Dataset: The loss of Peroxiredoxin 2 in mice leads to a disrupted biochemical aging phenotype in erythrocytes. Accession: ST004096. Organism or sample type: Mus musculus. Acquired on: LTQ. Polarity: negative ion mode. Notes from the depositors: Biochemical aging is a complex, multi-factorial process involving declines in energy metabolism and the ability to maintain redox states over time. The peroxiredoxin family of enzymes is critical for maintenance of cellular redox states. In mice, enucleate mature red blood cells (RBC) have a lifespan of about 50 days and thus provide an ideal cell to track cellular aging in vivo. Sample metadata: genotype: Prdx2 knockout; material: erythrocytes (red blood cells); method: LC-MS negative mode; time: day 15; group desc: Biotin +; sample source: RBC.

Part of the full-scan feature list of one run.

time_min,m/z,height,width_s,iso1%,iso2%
6.19,592.3,5.4e3,3,-,-
6.19,374.7,4.7e3,8,-,-
6.19,463.5,3.7e3,5,-,-
6.19,356.5,3.4e3,4,-,-
6.19,606.8,3.0e3,4,-,-
6.19,736.8,2.8e3,6,-,-
6.19,674.9,2.6e3,3,-,-
6.19,796.7,2.1e3,3,-,-
6.19,509.4,1.8e3,2,-,-
6.20,526.8,1.3e4,3,42,-
6.20,708.9,5.1e3,3,-,-
6.20,915.5,4.7e3,5,-,-
6.20,552.5,4.1e3,9,-,-
6.20,328.4,4.0e3,6,-,-
6.20,623.6,3.8e3,17,-,-
6.20,553.6,3.7e3,8,-,-
6.20,809.5,3.4e3,4,-,-
6.20,435.4,3.1e3,4,-,-
6.20,690.0,2.5e3,7,-,-
6.20,292.3,2.5e3,2,-,-
6.20,302.5,2.5e3,3,-,-
6.20,363.2,2.1e3,2,-,-
6.20,266.3,2.0e3,5,-,-
6.20,906.7,2.0e3,3,-,-
6.20,643.6,1.9e3,3,-,-
6.20,212.2,7.7e3,15,-,-
6.20,783.4,7.5e3,5,-,-
6.20,420.5,6.0e3,9,-,-
6.20,869.3,4.6e3,3,-,-
6.20,443.2,4.6e3,4,-,-
6.20,709.9,4.0e3,4,-,-
6.20,882.4,3.8e3,6,-,-
6.20,394.2,3.8e3,3,-,-
6.20,369.5,2.8e3,7,-,-
6.20,194.3,2.8e3,8,-,-
6.20,563.6,2.5e3,7,-,-
6.20,738.2,2.0e3,4,-,-
6.20,499.4,1.3e3,5,-,-
6.21,879.9,6.5e3,2,-,-
6.21,358.4,2.5e3,3,-,-
